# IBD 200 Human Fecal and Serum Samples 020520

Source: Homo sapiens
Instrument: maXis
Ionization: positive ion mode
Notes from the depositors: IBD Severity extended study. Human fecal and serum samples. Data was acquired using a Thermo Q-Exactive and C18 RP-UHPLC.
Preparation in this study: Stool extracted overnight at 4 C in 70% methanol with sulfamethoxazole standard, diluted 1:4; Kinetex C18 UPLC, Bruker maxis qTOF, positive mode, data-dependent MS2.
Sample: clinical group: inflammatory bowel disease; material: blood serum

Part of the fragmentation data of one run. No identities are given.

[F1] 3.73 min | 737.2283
strong (>30%): 644.0117
medium (5-30%): 433.8882 613.7742 638.8717 645.0204 737.2291

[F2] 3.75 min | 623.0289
strong (>30%): 540.0059 623.0326
medium (5-30%): 331.9545 393.9718 413.9775 415.9728 455.9851 457.9803 475.9944 477.9903 541.0076 558.0159
weak (<5%): 289.9450 351.9577 353.9572

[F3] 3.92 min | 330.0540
strong (>30%): 121.0175 156.0108 156.0778 177.0497 241.0927 311.0856 328.0837
medium (5-30%): 248.0074 255.1084 270.0515 317.1348

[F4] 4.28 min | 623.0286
strong (>30%): 540.0067 623.0308
medium (5-30%): 331.9531 351.9578 393.9714 413.9777 415.9756 455.9879 475.9949 477.9911 541.0096 558.0176
weak (<5%): 287.9470 289.9432 353.9593 373.9669 478.9910 559.0217

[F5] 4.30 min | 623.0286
strong (>30%): 540.0065 623.0306
medium (5-30%): 393.9711 413.9765 415.9723 455.9884 475.9932 477.9908 541.0079 558.0178
weak (<5%): 125.9922 331.9540 351.9628 353.9539 373.9637 559.0265

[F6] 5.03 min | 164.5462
strong (>30%): 84.9611 115.0545 158.0733
medium (5-30%): 83.9524 110.9749 111.9830 116.0598 128.0620 128.9859 129.9926 142.0789 143.0487 152.0632 153.0689 154.0777 155.0838
weak (<5%): 56.9590 71.9530 83.0617 135.0347 143.0809 156.0891

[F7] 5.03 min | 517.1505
strong (>30%): 185.0970
medium (5-30%): 186.1006 269.0498 287.0545 323.0816
weak (<5%): 153.0708 184.0860 228.0196 257.0500 276.0727 292.0648 303.0338 515.1206

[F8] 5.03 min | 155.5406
strong (>30%): 115.0548
medium (5-30%): 116.0594 128.0619 141.0694 143.0500 153.0711
weak (<5%): 110.9757 111.9831 129.0697 142.0734 144.0527 152.0657

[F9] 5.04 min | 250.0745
strong (>30%): 170.0729 185.0969
medium (5-30%): 70.9810 115.0542 153.0702 154.0790 155.0874 158.0741 159.0760 171.0791 186.0995 221.0278 223.0437 239.0387 241.0545
weak (<5%): 128.0616 144.0537 153.0395 157.0658 162.0439 187.1078 227.0390

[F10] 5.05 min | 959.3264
strong (>30%): 499.1424 517.1542
medium (5-30%): 500.1482 501.1465 518.1572 519.1609
weak (<5%): 729.2371

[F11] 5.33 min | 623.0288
strong (>30%): 540.0061 623.0305
medium (5-30%): 393.9702 413.9788 415.9721 455.9885 475.9931 477.9907 541.0099 558.0172
weak (<5%): 289.9427 331.9548 351.9653 457.9817 478.9916 559.0162

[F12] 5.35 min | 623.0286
strong (>30%): 540.0051 623.0314
medium (5-30%): 331.9530 393.9720 413.9758 415.9738 455.9855 475.9943 477.9890 541.0086 558.0179
weak (<5%): 125.9912 351.9610 353.9560 457.9821 559.0201

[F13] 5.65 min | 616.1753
strong (>30%): 540.0065 558.1583 616.1757
medium (5-30%): 196.0345 321.9579 390.9919 393.9610 557.1597 558.0272

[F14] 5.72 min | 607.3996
strong (>30%): 607.4012
medium (5-30%): 285.0031

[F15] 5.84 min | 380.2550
strong (>30%): 264.2682
medium (5-30%): 82.0655 96.0819 107.0856 131.0008 262.2567 265.2710
weak (<5%): 77.0421 81.0689 93.0696 121.1031 135.1220 165.0602 216.9860 261.9694

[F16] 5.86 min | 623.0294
strong (>30%): 477.9893 540.0059 623.0329
medium (5-30%): 393.9691 413.9781 415.9755 455.9904 475.9943 541.0074 558.0173
weak (<5%): 289.9458 331.9552 351.9600 457.9868 478.9878

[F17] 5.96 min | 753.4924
strong (>30%): 184.0743 753.4955
medium (5-30%): 129.0543 696.4590

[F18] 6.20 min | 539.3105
strong (>30%): 184.0742 483.2482
medium (5-30%): 146.9832 308.2579 337.2724 338.2762 484.2524
weak (<5%): 86.0965 154.0003 178.0006 359.2592 384.8912 420.1451 454.1070 505.3030 536.2763 539.3096

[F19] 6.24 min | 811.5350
strong (>30%): 184.0734 811.5441
medium (5-30%): 124.0862 455.1006 693.9473 808.5851 809.6007
weak (<5%): 185.0837

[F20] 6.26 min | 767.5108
strong (>30%): 104.1077 767.5111
medium (5-30%): 184.0722 483.2440 542.3169 558.7852
weak (<5%): 455.1978 506.7285 520.3339 527.5483 543.3251 616.2339

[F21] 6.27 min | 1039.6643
strong (>30%): 520.3406 1039.6698
medium (5-30%): 104.1084 521.3423 522.3467 542.3197
weak (<5%): 534.3536 623.4351

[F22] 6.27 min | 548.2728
strong (>30%): 104.1077 184.0739
medium (5-30%): 86.0980 105.1099 185.0770 502.3269 545.3404 546.3474
weak (<5%): 87.0986 125.0007 166.0660 186.0788 240.1058 335.1681 473.2037 503.3320 505.2339 506.2388 518.2321 520.3396 527.3320

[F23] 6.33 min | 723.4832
strong (>30%): 723.4919
weak (<5%): 353.3718 410.1937 522.8390

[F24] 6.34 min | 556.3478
strong (>30%): 556.3543
medium (5-30%): 133.0863 288.9246 381.1707 382.1827

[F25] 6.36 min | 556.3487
strong (>30%): 556.3513
medium (5-30%): 104.1085 131.0690 146.0969 240.1044 248.0439 266.0585 367.1894 381.1725 399.1844 554.0116
weak (<5%): 553.8681

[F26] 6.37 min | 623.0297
strong (>30%): 540.0056 623.0315
medium (5-30%): 393.9713 413.9757 415.9744 455.9891 475.9927 477.9894 541.0086 558.0157
weak (<5%): 331.9558 351.9596

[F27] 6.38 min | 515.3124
strong (>30%): 146.9819 313.2742 459.2479 512.3240 512.8264
medium (5-30%): 86.0957 104.1059 184.0741 314.2729 460.2493 513.3342 515.3128
weak (<5%): 131.0053 133.0856 191.0401 230.9605 335.2562 396.9207

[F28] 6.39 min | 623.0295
strong (>30%): 540.0056 623.0325
medium (5-30%): 393.9706 413.9764 455.9859 475.9938 477.9893 478.9892 541.0116 558.0185
weak (<5%): 309.9491 331.9559 415.9752 457.9848

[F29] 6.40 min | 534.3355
strong (>30%): 534.3400
medium (5-30%): 118.0778 262.9244 485.9707 501.6114 531.3278 532.3162

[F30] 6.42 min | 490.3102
strong (>30%): 490.3093
weak (<5%): 134.0911 487.3003 487.8095

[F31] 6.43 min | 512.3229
strong (>30%): 380.2026 512.3243
medium (5-30%): 338.1488 381.2031 406.1798 468.3622 487.2657 510.3142
weak (<5%): 264.9451 509.8147

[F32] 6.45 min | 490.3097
strong (>30%): 490.3107
medium (5-30%): 104.1090 133.0826 159.1439 184.0726 487.2645
weak (<5%): 330.8875 430.2673

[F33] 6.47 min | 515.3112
strong (>30%): 104.1076 459.2487
medium (5-30%): 313.2751 460.2511 478.3294 485.7777 515.3137
weak (<5%): 86.0969 105.1115 146.9824 478.2587 479.3348 486.2787

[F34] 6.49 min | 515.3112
strong (>30%): 104.1078 459.2488
medium (5-30%): 313.2743 460.2511 478.3339 485.7772 515.3148
weak (<5%): 86.0966 105.1107 146.9809 486.2806 499.3268

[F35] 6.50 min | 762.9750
strong (>30%): 184.0739 759.5746 760.5778
medium (5-30%): 104.1059 185.0793 518.3159 568.3349 611.1752 624.5023 720.2827 758.5659

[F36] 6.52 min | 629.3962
strong (>30%): 629.3989
medium (5-30%): 104.1075 509.2579 528.2666 568.3355 569.3355 584.3047
weak (<5%): 229.1447

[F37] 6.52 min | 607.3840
strong (>30%): 607.3821
medium (5-30%): 73.0308 89.0622 101.1003 104.1070 133.0860 161.1165 177.1110 501.2529 504.2680 507.4494 544.3400 560.3006 565.8409 577.2761

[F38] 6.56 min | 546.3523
strong (>30%): 184.0746
medium (5-30%): 86.0984 104.1080 125.0027 146.9800 339.2890 340.2958 363.2921 485.2614 486.2695 546.3480
weak (<5%): 83.0871 135.1146 149.1344 163.0124 185.0783 199.0332 398.9392 407.9046 528.3391 529.3402 536.6143

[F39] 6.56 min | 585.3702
strong (>30%): 585.3705
medium (5-30%): 133.0869 327.2910
weak (<5%): 104.1077 459.2648 492.8347 583.3712

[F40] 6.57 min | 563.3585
strong (>30%): 563.3586
medium (5-30%): 288.9213 472.7803 475.2124
weak (<5%): 89.0600 149.0583 159.1358 177.1106 258.9138

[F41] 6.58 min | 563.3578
strong (>30%): 563.3575
medium (5-30%): 89.0626 475.2133 561.3284
weak (<5%): 115.1166 184.0696 288.9215 407.2383 457.1961 465.0022 476.2147 518.2510

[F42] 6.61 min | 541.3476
strong (>30%): 104.1076 485.2643 541.3470
medium (5-30%): 146.9803 486.2672
weak (<5%): 86.0959 105.1133 267.1263 361.2645 367.2355 401.1996 458.0235 481.4572 485.1715 485.2094 487.2590 501.1942 504.3402 538.3431

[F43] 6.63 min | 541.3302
strong (>30%): 104.1077 485.2643
medium (5-30%): 486.2684 504.3462 541.3336
weak (<5%): 86.0978 105.1109 146.9818 339.2895 511.7888 512.2938

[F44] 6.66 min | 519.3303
strong (>30%): 104.1079 184.0737
medium (5-30%): 504.3445 519.3324
weak (<5%): 185.0775 258.1105 339.2903 505.3467

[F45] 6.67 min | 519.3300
strong (>30%): 104.1076 184.0741 519.3303
medium (5-30%): 185.0766 504.3487
weak (<5%): 258.1109 459.2503 505.3494

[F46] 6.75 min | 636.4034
strong (>30%): 636.4042
medium (5-30%): 89.0586 90.9779 133.0832
weak (<5%): 634.5472

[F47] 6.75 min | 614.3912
strong (>30%): 614.3909
medium (5-30%): 81.0328 117.0895 180.1076 275.1648 411.2454 544.3678 563.0092

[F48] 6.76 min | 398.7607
strong (>30%): 319.1947 337.2057
medium (5-30%): 86.0966 131.0009 131.0924 157.0225 163.0165 181.0266 184.0766 194.9350 236.9713 295.1920 313.2024 320.1964 331.2172 335.1978 338.2061 379.3102 380.3225

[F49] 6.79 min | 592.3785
strong (>30%): 592.3792
medium (5-30%): 104.1070 133.0853 184.0771 301.1511 356.8866 532.3462 589.3771 589.8814
weak (<5%): 131.1057

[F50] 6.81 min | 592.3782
strong (>30%): 592.3765
medium (5-30%): 104.1100 184.0696
weak (<5%): 161.1184 589.3741

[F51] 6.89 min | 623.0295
strong (>30%): 540.0051 623.0323
medium (5-30%): 331.9544 351.9601 393.9709 413.9751 415.9731 455.9894 475.9940 477.9889 541.0112 558.0167
weak (<5%): 184.0733 283.0198 289.9415 333.9489 353.9573 443.2554 457.9814 559.0237

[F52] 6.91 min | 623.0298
strong (>30%): 477.9893 540.0071 623.0325
medium (5-30%): 331.9531 393.9733 413.9774 415.9738 455.9931 475.9943 541.0043 558.0166
weak (<5%): 283.0196 289.9448 395.9665

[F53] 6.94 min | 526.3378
strong (>30%): 184.0736
medium (5-30%): 524.3708 526.3421
weak (<5%): 185.0734 186.0788 341.3014

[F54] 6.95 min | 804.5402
strong (>30%): 184.0742
medium (5-30%): 621.4871
weak (<5%): 620.5627 622.4483 745.4891 746.4860

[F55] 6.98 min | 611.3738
strong (>30%): 611.3782
medium (5-30%): 104.1074 184.0735
weak (<5%): 465.2502 609.3400

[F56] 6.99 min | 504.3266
strong (>30%): 504.3253
medium (5-30%): 71.0866 133.0668 153.1274 289.1763 337.2060 377.7631 417.2563 461.2621 462.2685 502.3365

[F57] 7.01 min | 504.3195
strong (>30%): 461.2632 462.2711
medium (5-30%): 298.8946 355.2129 381.3062 443.2572 444.2583 501.3146
weak (<5%): 341.3065

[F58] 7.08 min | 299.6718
strong (>30%): 104.1068 112.9920 184.0740
medium (5-30%): 71.0883 86.0978 121.0214 125.0011 136.9310 149.0141 149.0340 162.9480 180.9588 185.0769 192.9601 208.0040 210.9677 222.0193 224.1063 236.9853 244.0316 254.9918 296.0575

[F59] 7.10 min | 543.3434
strong (>30%): 104.1073 487.2797
medium (5-30%): 146.9816 341.3056 488.2818 513.8103 543.3429
weak (<5%): 86.0973 105.1130 506.3591

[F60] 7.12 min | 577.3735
strong (>30%): 577.3696
medium (5-30%): 159.1390 374.8242 426.2411 574.3755

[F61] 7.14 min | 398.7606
strong (>30%): 319.1943 337.2067
medium (5-30%): 86.0967 125.0002 163.0173 184.0721 295.1952 313.2043 320.1990 331.2185 338.2092 355.2187
weak (<5%): 115.9605 181.0248 194.9362 212.9417 222.0178 222.0906 262.9257 283.2571 341.1983 379.3101

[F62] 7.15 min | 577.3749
strong (>30%): 577.3746
medium (5-30%): 133.0914 183.1091 324.8914 440.8896 478.3306 574.8583 575.3794

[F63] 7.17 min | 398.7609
strong (>30%): 319.1949 337.2060
medium (5-30%): 86.0971 125.0004 163.0160 181.0241 295.1949 313.2054 320.1987 331.2128 338.2098 355.2155
weak (<5%): 162.9502 165.0242 166.0635 194.9310 257.1000 296.2015 321.2057 323.1916 339.2161 356.2246
